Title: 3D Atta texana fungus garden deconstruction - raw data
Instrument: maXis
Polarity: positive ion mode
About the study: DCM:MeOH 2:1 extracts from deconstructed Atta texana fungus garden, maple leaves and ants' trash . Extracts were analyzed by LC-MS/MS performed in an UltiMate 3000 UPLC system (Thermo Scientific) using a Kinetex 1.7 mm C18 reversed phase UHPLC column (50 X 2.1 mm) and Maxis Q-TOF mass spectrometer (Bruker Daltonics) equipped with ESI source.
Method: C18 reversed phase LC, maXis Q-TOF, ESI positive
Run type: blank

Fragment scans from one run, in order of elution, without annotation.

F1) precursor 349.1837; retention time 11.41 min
128.005 ... 2; 159.025 ... 2; 172.943 ... 2; 173.139 ... 2; 197.131 ... 3; 200.955 ... 2; 201.105 ... 2; 214.035 ... 2; 216.979 ... 2; 225.082 ... 4; 232.162 ... 2; 235.072 ... 2; 239.247 ... 3; 243.103 ... 3; 256.265 ... 3; 302.284 ... 2; 304.183 ... 2; 305.084 ... 2; 311.348 ... 2; 312.326 ... 4; 325.268 ... 3; 329.197 ... 3; 345.197 ... 4; 347.087 ... 2; 347.164 ... 11; 347.199 ... 6; 347.320 ... 3; 349.184 ... 100

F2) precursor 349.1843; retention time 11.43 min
115.038 ... 3; 165.004 ... 4; 168.005 ... 4; 196.068 ... 5; 208.129 ... 3; 213.047 ... 5; 219.041 ... 4; 226.087 ... 4; 231.059 ... 4; 237.107 ... 4; 249.079 ... 3; 252.209 ... 3; 261.094 ... 4; 270.280 ... 4; 307.194 ... 5; 329.201 ... 4; 331.151 ... 4; 347.160 ... 14; 347.195 ... 14; 347.282 ... 4; 347.334 ... 4; 349.185 ... 100

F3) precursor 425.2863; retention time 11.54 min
149.024 ... 3; 167.037 ... 2; 167.100 ... 2; 179.000 ... 2; 189.014 ... 6; 267.168 ... 2; 273.024 ... 2; 295.209 ... 2; 297.214 ... 2; 301.138 ... 7; 313.207 ... 2; 315.120 ... 10; 316.125 ... 2; 324.325 ... 7; 331.211 ... 5; 332.217 ... 3; 333.083 ... 2; 333.245 ... 1; 349.161 ... 2; 353.147 ... 2; 355.217 ... 2; 357.148 ... 3; 377.180 ... 2; 385.178 ... 2; 419.178 ... 3; 423.195 ... 6; 423.271 ... 2; 425.287 ... 100

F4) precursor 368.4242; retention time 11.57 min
118.966 ... 2; 123.117 ... 2; 142.944 ... 2; 163.039 ... 2; 172.116 ... 2; 175.077 ... 2; 181.041 ... 2; 191.009 ... 2; 193.116 ... 2; 197.090 ... 2; 212.127 ... 2; 228.094 ... 2; 235.913 ... 3; 237.109 ... 3; 267.273 ... 2; 268.260 ... 4; 282.282 ... 2; 284.299 ... 3; 321.204 ... 4; 324.327 ... 12; 325.324 ... 4; 331.209 ... 4; 332.218 ... 3; 345.199 ... 2; 355.164 ... 2; 366.139 ... 2; 368.424 ... 100

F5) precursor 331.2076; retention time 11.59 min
109.063 ... 11; 119.087 ... 9; 123.120 ... 10; 151.110 ... 6; 184.207 ... 6; 196.111 ... 6; 204.173 ... 7; 213.084 ... 9; 219.058 ... 5; 220.956 ... 7; 232.921 ... 6; 234.158 ... 6; 240.269 ... 23; 273.164 ... 8; 301.086 ... 6; 329.151 ... 14; 329.196 ... 24; 331.210 ... 100

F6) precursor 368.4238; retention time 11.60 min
115.074 ... 3; 135.999 ... 3; 137.064 ... 4; 177.127 ... 3; 181.109 ... 4; 228.965 ... 3; 239.098 ... 3; 245.120 ... 4; 257.040 ... 5; 277.092 ... 4; 281.220 ... 3; 324.332 ... 4; 326.336 ... 4; 327.190 ... 5; 349.202 ... 3; 366.230 ... 4; 368.424 ... 100

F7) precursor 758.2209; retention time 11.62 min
149.046 ... 10; 150.047 ... 5; 167.056 ... 32; 168.058 ... 7; 221.083 ... 7; 225.043 ... 22; 239.095 ... 51; 240.094 ... 6; 241.092 ... 9; 281.051 ... 14; 285.012 ... 7; 299.061 ... 100; 300.062 ... 19; 301.060 ... 11; 341.016 ... 8; 344.978 ... 13; 355.070 ... 24; 356.069 ... 13; 359.029 ... 52; 360.029 ... 16; 361.028 ... 11; 415.038 ... 22; 416.039 ... 13; 418.990 ... 5; 429.090 ... 12; 430.088 ... 7; 503.109 ... 9; 504.108 ... 5

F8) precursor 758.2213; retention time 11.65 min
149.045 ... 12; 167.055 ... 39; 221.084 ... 8; 225.043 ... 28; 226.044 ... 5; 239.095 ... 46; 240.096 ... 9; 281.051 ... 18; 285.010 ... 9; 299.062 ... 100; 300.063 ... 26; 301.060 ... 15; 341.018 ... 9; 344.977 ... 11; 355.070 ... 30; 356.071 ... 10; 357.067 ... 6; 359.029 ... 59; 360.030 ... 17; 361.026 ... 11; 415.037 ... 33; 416.036 ... 12; 417.035 ... 7; 429.089 ... 22; 430.090 ... 10; 431.090 ... 5; 503.107 ... 13; 504.110 ... 7

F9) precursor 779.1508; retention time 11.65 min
107.971 ... 1; 113.106 ... 1; 119.959 ... 1; 167.057 ... 1; 205.186 ... 1; 223.066 ... 1; 227.199 ... 1; 233.192 ... 1; 239.096 ... 1; 250.119 ... 1; 285.110 ... 1; 300.066 ... 1; 352.364 ... 1; 356.064 ... 1; 371.139 ... 1; 377.275 ... 1; 427.268 ... 1; 427.935 ... 1; 506.248 ... 1; 515.419 ... 1; 539.228 ... 1; 577.522 ... 1; 588.130 ... 1; 653.402 ... 1; 695.395 ... 1; 739.005 ... 1; 777.567 ... 4; 779.151 ... 100

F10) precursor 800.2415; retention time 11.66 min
149.043 ... 11; 167.055 ... 39; 168.053 ... 5; 221.084 ... 7; 225.042 ... 25; 239.093 ... 32; 240.094 ... 12; 281.049 ... 13; 285.010 ... 6; 299.061 ... 100; 300.062 ... 29; 301.060 ... 15; 341.013 ... 7; 344.977 ... 14; 345.980 ... 6; 355.069 ... 21; 356.071 ... 10; 359.028 ... 53; 360.028 ... 10; 361.025 ... 11; 415.038 ... 26; 416.038 ... 10; 417.031 ... 9; 418.996 ... 4; 429.089 ... 14; 430.088 ... 6; 503.104 ... 11; 504.110 ... 8

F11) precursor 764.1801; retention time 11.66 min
167.056 ... 20; 168.055 ... 7; 169.052 ... 7; 225.042 ... 13; 226.044 ... 7; 227.041 ... 7; 239.096 ... 23; 240.096 ... 10; 241.093 ... 13; 281.050 ... 8; 283.049 ... 7; 299.062 ... 43; 300.063 ... 29; 301.060 ... 36; 302.062 ... 10; 355.069 ... 9; 356.070 ... 8; 357.069 ... 11; 359.027 ... 19; 360.030 ... 19; 361.026 ... 24; 362.028 ... 10; 416.039 ... 6; 417.034 ... 14; 418.034 ... 7; 431.090 ... 9; 505.106 ... 6; 764.177 ... 100

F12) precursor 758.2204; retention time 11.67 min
147.066 ... 5; 149.045 ... 13; 167.055 ... 35; 221.084 ... 9; 225.043 ... 25; 226.044 ... 5; 239.095 ... 43; 240.096 ... 8; 281.051 ... 19; 285.010 ... 9; 299.061 ... 100; 300.062 ... 23; 301.059 ... 12; 341.018 ... 11; 344.976 ... 12; 355.070 ... 30; 356.071 ... 10; 357.068 ... 5; 359.028 ... 58; 360.028 ... 18; 361.027 ... 9; 415.036 ... 29; 416.037 ... 11; 417.034 ... 7; 429.089 ... 20; 430.088 ... 8; 503.107 ... 13; 504.108 ... 6

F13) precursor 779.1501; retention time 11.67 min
133.975 ... 1; 357.148 ... 1; 371.161 ... 1; 520.299 ... 1; 776.529 ... 1; 777.562 ... 3; 779.148 ... 100

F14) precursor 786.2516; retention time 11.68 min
107.971 ... 4; 221.081 ... 4; 225.041 ... 8; 233.088 ... 5; 237.159 ... 4; 239.090 ... 10; 241.087 ... 4; 251.160 ... 4; 277.128 ... 4; 287.054 ... 4; 299.061 ... 35; 300.063 ... 4; 301.060 ... 8; 341.029 ... 4; 355.073 ... 8; 357.068 ... 4; 359.027 ... 7; 415.028 ... 8; 427.243 ... 4; 429.087 ... 5; 430.095 ... 4; 475.017 ... 5; 503.114 ... 4; 782.148 ... 38; 783.147 ... 100; 784.144 ... 62; 784.434 ... 4; 784.486 ... 4

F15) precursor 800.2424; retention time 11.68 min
149.046 ... 8; 167.056 ... 29; 168.057 ... 4; 169.050 ... 4; 221.086 ... 6; 225.042 ... 18; 239.096 ... 29; 240.096 ... 7; 281.050 ... 16; 285.010 ... 4; 299.062 ... 100; 300.063 ... 23; 301.059 ... 12; 341.020 ... 7; 344.977 ... 9; 345.975 ... 3; 355.070 ... 19; 356.070 ... 8; 359.028 ... 60; 360.027 ... 19; 361.027 ... 9; 415.036 ... 25; 416.039 ... 10; 417.036 ... 8; 429.089 ... 14; 430.089 ... 5; 503.108 ... 7; 504.103 ... 3

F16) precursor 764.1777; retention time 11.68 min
149.045 ... 9; 167.056 ... 28; 168.055 ... 9; 169.053 ... 8; 225.042 ... 17; 226.044 ... 7; 227.040 ... 10; 239.095 ... 24; 240.096 ... 12; 241.092 ... 15; 299.061 ... 42; 300.062 ... 30; 301.059 ... 40; 302.061 ... 12; 355.070 ... 8; 356.070 ... 9; 357.067 ... 13; 359.027 ... 20; 360.028 ... 16; 361.027 ... 27; 362.027 ... 13; 416.036 ... 9; 417.035 ... 14; 418.036 ... 10; 430.091 ... 7; 431.087 ... 11; 505.108 ... 7; 764.177 ... 100

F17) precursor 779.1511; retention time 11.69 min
174.130 ... 1; 179.074 ... 1; 213.017 ... 1; 239.017 ... 1; 248.148 ... 1; 269.132 ... 1; 343.217 ... 1; 412.192 ... 1; 456.453 ... 1; 509.291 ... 1; 533.247 ... 1; 551.340 ... 1; 694.066 ... 1; 731.160 ... 1; 737.000 ... 1; 775.423 ... 1; 777.568 ... 1; 779.151 ... 100

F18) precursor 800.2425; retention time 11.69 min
149.043 ... 7; 167.057 ... 37; 168.056 ... 5; 225.042 ... 18; 239.095 ... 33; 240.097 ... 4; 281.051 ... 14; 282.049 ... 4; 285.009 ... 5; 299.061 ... 100; 300.062 ... 23; 301.060 ... 14; 341.014 ... 7; 344.977 ... 12; 355.071 ... 20; 356.070 ... 7; 359.028 ... 53; 360.028 ... 15; 361.026 ... 7; 373.079 ... 4; 415.036 ... 24; 416.035 ... 10; 417.035 ... 4; 429.090 ... 16; 430.090 ... 8; 431.085 ... 4; 503.106 ... 8; 504.106 ... 5

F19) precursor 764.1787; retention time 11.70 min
149.045 ... 11; 167.055 ... 33; 169.052 ... 11; 225.043 ... 17; 227.040 ... 13; 239.095 ... 35; 240.097 ... 16; 241.094 ... 23; 299.062 ... 66; 300.062 ... 53; 301.060 ... 64; 302.060 ... 20; 303.059 ... 10; 355.068 ... 13; 356.069 ... 11; 357.067 ... 21; 358.067 ... 13; 359.029 ... 27; 360.029 ... 25; 361.026 ... 39; 362.027 ... 19; 416.038 ... 13; 417.035 ... 23; 418.033 ... 13; 430.090 ... 11; 431.088 ... 18; 505.105 ... 10; 764.177 ... 100

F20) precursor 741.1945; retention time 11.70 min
147.065 ... 9; 149.044 ... 12; 167.056 ... 44; 168.058 ... 6; 169.053 ... 4; 225.043 ... 35; 226.043 ... 7; 239.095 ... 50; 240.102 ... 6; 281.051 ... 15; 282.053 ... 4; 283.064 ... 3; 285.011 ... 10; 299.062 ... 100; 300.060 ... 18; 301.060 ... 9; 341.020 ... 9; 344.977 ... 12; 345.979 ... 8; 346.975 ... 6; 355.068 ... 15; 359.027 ... 43; 360.027 ... 16; 361.029 ... 7; 415.039 ... 18; 416.037 ... 10; 429.085 ... 9; 738.490 ... 3

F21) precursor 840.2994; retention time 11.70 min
95.060 ... 4; 95.086 ... 5; 98.073 ... 20; 100.114 ... 100; 101.071 ... 66; 131.004 ... 4; 141.089 ... 5; 167.057 ... 5; 281.048 ... 5; 283.020 ... 4; 428.248 ... 4; 467.253 ... 4; 535.088 ... 4; 585.226 ... 5; 600.390 ... 4; 719.951 ... 5; 781.002 ... 4; 837.563 ... 5; 838.615 ... 6

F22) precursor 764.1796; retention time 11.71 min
167.055 ... 48; 168.057 ... 16; 169.053 ... 18; 225.043 ... 32; 226.044 ... 14; 227.040 ... 15; 239.096 ... 43; 240.095 ... 24; 241.093 ... 27; 281.051 ... 14; 299.062 ... 82; 300.062 ... 60; 301.060 ... 73; 302.059 ... 21; 355.070 ... 20; 356.071 ... 16; 357.067 ... 32; 359.029 ... 43; 360.030 ... 32; 361.026 ... 54; 362.027 ... 20; 415.036 ... 16; 416.036 ... 17; 417.034 ... 29; 418.035 ... 15; 431.088 ... 19; 432.085 ... 14; 764.179 ... 100

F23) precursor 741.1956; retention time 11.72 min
147.067 ... 9; 149.044 ... 10; 167.055 ... 37; 168.053 ... 8; 169.051 ... 5; 223.063 ... 5; 225.044 ... 32; 226.043 ... 5; 239.094 ... 28; 240.091 ... 10; 281.050 ... 16; 282.046 ... 5; 283.052 ... 5; 285.010 ... 10; 299.061 ... 100; 300.064 ... 20; 301.060 ... 10; 341.016 ... 10; 344.975 ... 17; 355.072 ... 9; 356.060 ... 6; 356.091 ... 5; 359.029 ... 48; 360.026 ... 18; 361.025 ... 9; 415.038 ... 19; 416.034 ... 14; 417.032 ... 5

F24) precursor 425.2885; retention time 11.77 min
149.025 ... 3; 153.091 ... 4; 163.151 ... 2; 167.102 ... 5; 183.182 ... 2; 190.010 ... 2; 197.079 ... 2; 212.165 ... 2; 235.092 ... 2; 237.042 ... 2; 269.137 ... 4; 301.145 ... 6; 302.146 ... 4; 311.298 ... 3; 313.209 ... 3; 315.122 ... 13; 315.158 ... 3; 324.322 ... 6; 331.219 ... 3; 340.195 ... 2; 343.126 ... 3; 346.268 ... 2; 357.152 ... 3; 359.231 ... 2; 385.179 ... 3; 422.203 ... 3; 423.199 ... 4; 425.288 ... 100

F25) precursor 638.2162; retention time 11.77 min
104.109 ... 40; 109.970 ... 38; 116.104 ... 30; 118.123 ... 33; 127.075 ... 29; 135.001 ... 37; 139.068 ... 33; 141.014 ... 33; 165.128 ... 30; 167.024 ... 30; 171.009 ... 30; 199.093 ... 34; 201.122 ... 35; 221.036 ... 29; 243.280 ... 29; 299.144 ... 32; 307.186 ... 29; 355.133 ... 30; 399.129 ... 29; 458.219 ... 29; 469.205 ... 36; 526.271 ... 33; 539.284 ... 44; 597.182 ... 30; 635.404 ... 76; 635.473 ... 36; 635.517 ... 29; 636.396 ... 100

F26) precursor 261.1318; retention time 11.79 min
97.069 ... 5; 109.097 ... 5; 116.106 ... 5; 119.004 ... 6; 146.095 ... 5; 154.089 ... 5; 185.103 ... 4; 196.985 ... 5; 203.091 ... 6; 205.106 ... 4; 206.025 ... 5; 213.021 ... 6; 214.109 ... 4; 216.971 ... 5; 218.031 ... 4; 240.875 ... 4; 245.162 ... 6; 246.912 ... 5; 259.116 ... 5; 261.131 ... 100

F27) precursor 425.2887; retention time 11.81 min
100.119 ... 7; 115.960 ... 7; 116.975 ... 5; 173.011 ... 7; 174.990 ... 10; 185.117 ... 7; 186.064 ... 7; 189.017 ... 17; 190.022 ... 6; 195.068 ... 6; 217.041 ... 7; 231.057 ... 7; 246.056 ... 6; 253.096 ... 7; 259.934 ... 6; 282.322 ... 7; 297.052 ... 5; 301.139 ... 9; 315.122 ... 16; 321.129 ... 6; 323.312 ... 5; 324.324 ... 13; 329.167 ... 6; 332.216 ... 8; 357.151 ... 10; 385.184 ... 10; 423.211 ... 20; 425.286 ... 100

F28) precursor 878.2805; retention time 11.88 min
223.066 ... 2; 237.080 ... 100; 238.080 ... 24; 239.078 ... 12; 299.063 ... 2; 311.098 ... 6

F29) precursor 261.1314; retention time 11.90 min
101.952 ... 7; 113.077 ... 11; 143.080 ... 6; 179.903 ... 5; 180.105 ... 8; 200.068 ... 5; 232.072 ... 6; 254.125 ... 5; 261.131 ... 100

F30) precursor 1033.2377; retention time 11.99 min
167.057 ... 6; 181.075 ... 7; 203.183 ... 5; 223.062 ... 5; 237.084 ... 6; 239.098 ... 7; 299.064 ... 15; 301.056 ... 5; 356.066 ... 8; 473.230 ... 5; 543.109 ... 5; 544.147 ... 5; 578.264 ... 7; 689.155 ... 5; 946.213 ... 10; 1033.237 ... 100

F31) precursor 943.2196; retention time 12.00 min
107.085 ... 7; 190.067 ... 6; 201.160 ... 7; 220.130 ... 5; 225.046 ... 11; 227.028 ... 5; 237.084 ... 5; 239.092 ... 25; 261.071 ... 7; 263.100 ... 7; 272.149 ... 5; 295.098 ... 9; 299.065 ... 17; 342.185 ... 6; 355.064 ... 10; 363.075 ... 5; 415.043 ... 6; 423.112 ... 7; 472.107 ... 8; 549.240 ... 6; 590.344 ... 8; 593.306 ... 6; 835.093 ... 5; 941.418 ... 7; 943.231 ... 100

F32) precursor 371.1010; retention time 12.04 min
101.075 ... 5; 130.061 ... 5; 145.065 ... 5; 167.055 ... 18; 171.075 ... 7; 193.190 ... 6; 225.046 ... 14; 267.002 ... 19; 268.262 ... 11; 268.976 ... 25; 269.989 ... 5; 270.970 ... 5; 272.139 ... 7; 281.051 ... 10; 283.027 ... 9; 285.011 ... 100; 286.003 ... 18; 287.014 ... 11; 299.060 ... 37; 300.063 ... 8; 301.064 ... 5; 303.023 ... 25; 324.328 ... 13; 344.086 ... 6; 354.328 ... 5; 355.064 ... 10; 368.423 ... 76; 369.424 ... 46

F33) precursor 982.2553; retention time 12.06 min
167.055 ... 11; 168.061 ... 5; 223.063 ... 22; 225.048 ... 7; 239.094 ... 5; 281.052 ... 11; 283.029 ... 5; 285.013 ... 12; 286.015 ... 10; 297.088 ... 6; 299.061 ... 38; 300.065 ... 8; 303.024 ... 5; 341.023 ... 8; 355.070 ... 100; 356.070 ... 36; 357.075 ... 9; 359.028 ... 42; 360.025 ... 13; 361.030 ... 11; 371.102 ... 47; 372.099 ... 13; 373.085 ... 11; 415.046 ... 5; 429.089 ... 28; 430.081 ... 13; 445.121 ... 11; 447.093 ... 7

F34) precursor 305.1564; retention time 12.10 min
133.102 ... 6; 151.077 ... 7; 156.887 ... 4; 159.121 ... 5; 201.101 ... 4; 202.090 ... 5; 212.228 ... 6; 214.106 ... 4; 214.919 ... 6; 215.014 ... 4; 233.195 ... 4; 235.071 ... 5; 238.916 ... 6; 262.101 ... 5; 266.979 ... 4; 267.975 ... 5; 287.129 ... 5; 303.165 ... 5; 303.306 ... 5; 305.158 ... 100

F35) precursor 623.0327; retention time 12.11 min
106.049 ... 6; 227.047 ... 6; 289.943 ... 15; 290.928 ... 6; 311.005 ... 5; 329.963 ... 6; 331.957 ... 10; 351.958 ... 6; 373.965 ... 9; 378.102 ... 5; 393.970 ... 18; 395.963 ... 6; 413.978 ... 19; 415.978 ... 12; 455.987 ... 18; 456.987 ... 6; 457.985 ... 6; 475.995 ... 33; 477.990 ... 41; 478.985 ... 5; 540.005 ... 94; 541.018 ... 12; 558.016 ... 21; 559.015 ... 9; 560.018 ... 6; 619.447 ... 7; 621.420 ... 20; 623.033 ... 100

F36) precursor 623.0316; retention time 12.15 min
223.062 ... 5; 248.980 ... 6; 266.931 ... 7; 287.944 ... 6; 289.944 ... 8; 290.927 ... 8; 311.944 ... 7; 331.953 ... 14; 333.951 ... 6; 336.947 ... 6; 351.961 ... 13; 353.954 ... 7; 393.968 ... 30; 395.965 ... 7; 413.978 ... 16; 415.973 ... 10; 416.961 ... 9; 455.990 ... 18; 457.982 ... 12; 475.991 ... 26; 477.991 ... 46; 478.991 ... 6; 540.006 ... 93; 541.010 ... 10; 558.016 ... 48; 559.021 ... 7; 621.431 ... 8; 623.033 ... 100

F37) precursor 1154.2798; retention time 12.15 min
223.063 ... 25; 225.041 ... 9; 225.057 ... 8; 299.062 ... 20; 300.062 ... 13; 301.057 ... 13; 355.070 ... 41; 356.071 ... 28; 357.069 ... 39; 358.066 ... 15; 359.027 ... 14; 359.073 ... 7; 360.030 ... 13; 361.027 ... 14; 371.101 ... 18; 372.101 ... 15; 373.100 ... 24; 374.098 ... 13; 375.090 ... 10; 429.087 ... 17; 430.092 ... 14; 431.087 ... 23; 432.087 ... 9; 446.124 ... 8; 447.116 ... 17; 1151.281 ... 65; 1152.285 ... 100; 1154.280 ... 65

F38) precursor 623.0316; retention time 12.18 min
125.992 ... 6; 223.065 ... 4; 245.941 ... 5; 287.947 ... 6; 289.945 ... 9; 290.008 ... 4; 290.931 ... 5; 291.939 ... 7; 329.957 ... 8; 331.954 ... 12; 349.968 ... 6; 351.960 ... 12; 353.953 ... 7; 371.968 ... 7; 373.968 ... 5; 391.980 ... 4; 393.970 ... 22; 413.977 ... 11; 415.972 ... 23; 455.988 ... 21; 457.988 ... 6; 475.994 ... 26; 477.988 ... 35; 478.984 ... 6; 540.006 ... 72; 541.007 ... 14; 558.016 ... 37; 623.031 ... 100

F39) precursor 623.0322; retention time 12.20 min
204.976 ... 5; 269.937 ... 6; 274.933 ... 5; 287.946 ... 5; 289.943 ... 7; 311.947 ... 5; 329.956 ... 7; 331.952 ... 14; 333.947 ... 5; 351.960 ... 11; 352.948 ... 4; 353.960 ... 5; 373.961 ... 7; 393.970 ... 23; 395.969 ... 6; 413.976 ... 12; 415.972 ... 14; 416.950 ... 4; 455.988 ... 24; 457.985 ... 7; 475.991 ... 25; 476.988 ... 4; 477.987 ... 31; 540.005 ... 94; 541.007 ... 14; 558.015 ... 33; 559.016 ... 5; 623.032 ... 100

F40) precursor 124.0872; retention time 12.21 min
106.060 ... 6; 107.068 ... 7; 109.037 ... 6; 109.080 ... 7; 110.082 ... 8; 120.081 ... 17; 121.084 ... 5; 122.087 ... 8; 124.085 ... 100

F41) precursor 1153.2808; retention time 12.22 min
223.062 ... 5; 226.949 ... 4; 286.010 ... 3; 299.059 ... 7; 300.060 ... 4; 301.059 ... 7; 303.065 ... 3; 355.068 ... 17; 356.069 ... 12; 357.068 ... 15; 358.070 ... 7; 359.023 ... 6; 360.029 ... 7; 361.036 ... 3; 362.027 ... 4; 363.026 ... 3; 371.103 ... 8; 372.100 ... 11; 373.098 ... 11; 374.110 ... 3; 416.033 ... 3; 429.087 ... 8; 430.087 ... 7; 431.088 ... 11; 445.119 ... 5; 447.123 ... 3; 1151.283 ... 77; 1153.282 ... 100

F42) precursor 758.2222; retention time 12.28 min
149.046 ... 13; 167.056 ... 34; 168.056 ... 6; 221.084 ... 8; 225.042 ... 22; 226.047 ... 5; 239.096 ... 46; 240.093 ... 11; 281.050 ... 15; 285.010 ... 9; 299.062 ... 100; 300.062 ... 25; 301.063 ... 15; 341.017 ... 11; 344.976 ... 8; 355.070 ... 32; 356.068 ... 6; 359.028 ... 53; 360.027 ... 17; 361.028 ... 9; 415.035 ... 26; 416.037 ... 9; 417.035 ... 9; 429.088 ... 18; 430.089 ... 9; 431.088 ... 5; 503.106 ... 8; 504.105 ... 8

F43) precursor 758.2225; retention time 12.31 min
147.065 ... 5; 149.045 ... 8; 167.056 ... 42; 168.058 ... 5; 221.084 ... 8; 225.043 ... 27; 239.095 ... 41; 240.095 ... 8; 281.050 ... 15; 285.011 ... 11; 295.105 ... 5; 299.061 ... 100; 300.063 ... 31; 301.059 ... 11; 341.018 ... 11; 344.974 ... 12; 355.070 ... 27; 356.070 ... 9; 359.028 ... 57; 360.029 ... 17; 361.027 ... 11; 415.035 ... 30; 416.040 ... 12; 417.035 ... 5; 429.089 ... 18; 430.088 ... 11; 503.107 ... 12; 504.102 ... 5

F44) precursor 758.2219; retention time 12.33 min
149.046 ... 11; 167.055 ... 32; 221.085 ... 5; 225.042 ... 27; 226.043 ... 5; 239.095 ... 44; 240.095 ... 10; 281.050 ... 13; 285.011 ... 8; 299.062 ... 100; 300.062 ... 23; 301.061 ... 13; 341.019 ... 6; 344.977 ... 9; 355.069 ... 28; 356.069 ... 8; 357.068 ... 5; 359.029 ... 54; 360.029 ... 18; 361.027 ... 10; 415.037 ... 23; 416.036 ... 11; 417.031 ... 6; 429.088 ... 16; 430.089 ... 8; 431.091 ... 6; 503.107 ... 13; 504.107 ... 7

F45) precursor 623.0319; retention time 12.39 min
269.939 ... 5; 287.945 ... 4; 289.944 ... 8; 290.927 ... 6; 291.941 ... 4; 329.956 ... 4; 331.953 ... 14; 333.949 ... 5; 349.966 ... 4; 351.961 ... 9; 353.956 ... 4; 371.970 ... 4; 373.963 ... 5; 393.970 ... 22; 395.967 ... 5; 413.976 ... 13; 415.973 ... 16; 455.986 ... 23; 457.984 ... 8; 475.993 ... 23; 477.001 ... 4; 477.990 ... 42; 478.992 ... 5; 540.006 ... 100; 541.008 ... 12; 558.018 ... 35; 559.014 ... 4; 623.031 ... 84

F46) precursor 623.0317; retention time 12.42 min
125.991 ... 5; 267.940 ... 4; 269.937 ... 5; 287.948 ... 4; 289.944 ... 8; 290.929 ... 4; 291.938 ... 6; 311.947 ... 5; 329.955 ... 5; 331.953 ... 12; 333.948 ... 4; 351.961 ... 6; 353.956 ... 4; 373.963 ... 5; 393.970 ... 27; 395.966 ... 4; 411.983 ... 4; 413.978 ... 16; 415.972 ... 16; 455.986 ... 23; 457.983 ... 5; 475.992 ... 24; 477.990 ... 43; 478.987 ... 5; 540.006 ... 100; 541.007 ... 11; 558.015 ... 33; 623.030 ... 96

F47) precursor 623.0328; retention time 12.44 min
269.936 ... 4; 287.947 ... 5; 289.945 ... 6; 290.929 ... 6; 291.938 ... 4; 311.947 ... 4; 329.960 ... 4; 331.952 ... 13; 333.950 ... 4; 351.958 ... 9; 353.953 ... 5; 373.963 ... 5; 393.970 ... 20; 395.969 ... 5; 413.976 ... 15; 415.972 ... 12; 455.987 ... 22; 457.982 ... 6; 475.993 ... 20; 477.989 ... 39; 478.986 ... 4; 540.005 ... 100; 541.008 ... 10; 558.016 ... 31; 559.017 ... 5; 623.032 ... 90

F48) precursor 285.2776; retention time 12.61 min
95.086 ... 8; 97.069 ... 7; 97.994 ... 9; 131.975 ... 23; 149.012 ... 8; 170.887 ... 9; 171.861 ... 14; 172.860 ... 12; 178.866 ... 7; 178.898 ... 10; 190.869 ... 11; 197.005 ... 9; 198.900 ... 9; 201.872 ... 11; 202.869 ... 13; 208.886 ... 16; 213.901 ... 8; 218.877 ... 10; 224.897 ... 28; 225.896 ... 9; 226.895 ... 100; 231.912 ... 7; 244.115 ... 7; 246.910 ... 9; 253.892 ... 8; 258.030 ... 7; 269.874 ... 9; 278.843 ... 7

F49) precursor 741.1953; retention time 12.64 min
149.047 ... 9; 167.055 ... 54; 168.056 ... 6; 207.032 ... 5; 221.086 ... 5; 225.043 ... 24; 226.041 ... 6; 239.095 ... 23; 240.096 ... 9; 281.054 ... 16; 282.052 ... 8; 283.028 ... 5; 285.016 ... 9; 299.060 ... 100; 300.063 ... 21; 301.057 ... 12; 341.029 ... 6; 344.977 ... 14; 345.986 ... 7; 355.070 ... 8; 359.029 ... 53; 360.028 ... 10; 361.026 ... 5; 415.037 ... 24; 416.032 ... 8; 417.032 ... 7; 429.091 ... 6; 622.023 ... 9

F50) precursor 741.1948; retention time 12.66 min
147.067 ... 7; 149.046 ... 19; 167.056 ... 41; 208.032 ... 4; 221.082 ... 7; 225.042 ... 24; 227.040 ... 4; 239.096 ... 39; 240.094 ... 6; 267.016 ... 4; 281.049 ... 18; 283.036 ... 4; 285.014 ... 11; 299.062 ... 100; 300.062 ... 27; 301.059 ... 16; 303.019 ... 4; 341.016 ... 11; 344.978 ... 20; 355.069 ... 20; 356.069 ... 7; 357.065 ... 5; 359.027 ... 59; 360.028 ... 16; 361.026 ... 10; 415.036 ... 12; 416.044 ... 6; 622.026 ... 5

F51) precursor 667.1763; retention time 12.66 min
167.053 ... 8; 225.043 ... 9; 239.095 ... 12; 240.097 ... 3; 285.011 ... 5; 299.065 ... 6; 341.016 ... 5; 355.069 ... 7; 356.073 ... 3; 359.029 ... 25; 360.033 ... 10; 361.025 ... 7; 418.991 ... 4; 429.087 ... 3; 540.008 ... 7; 558.018 ... 2; 622.030 ... 100; 623.033 ... 11
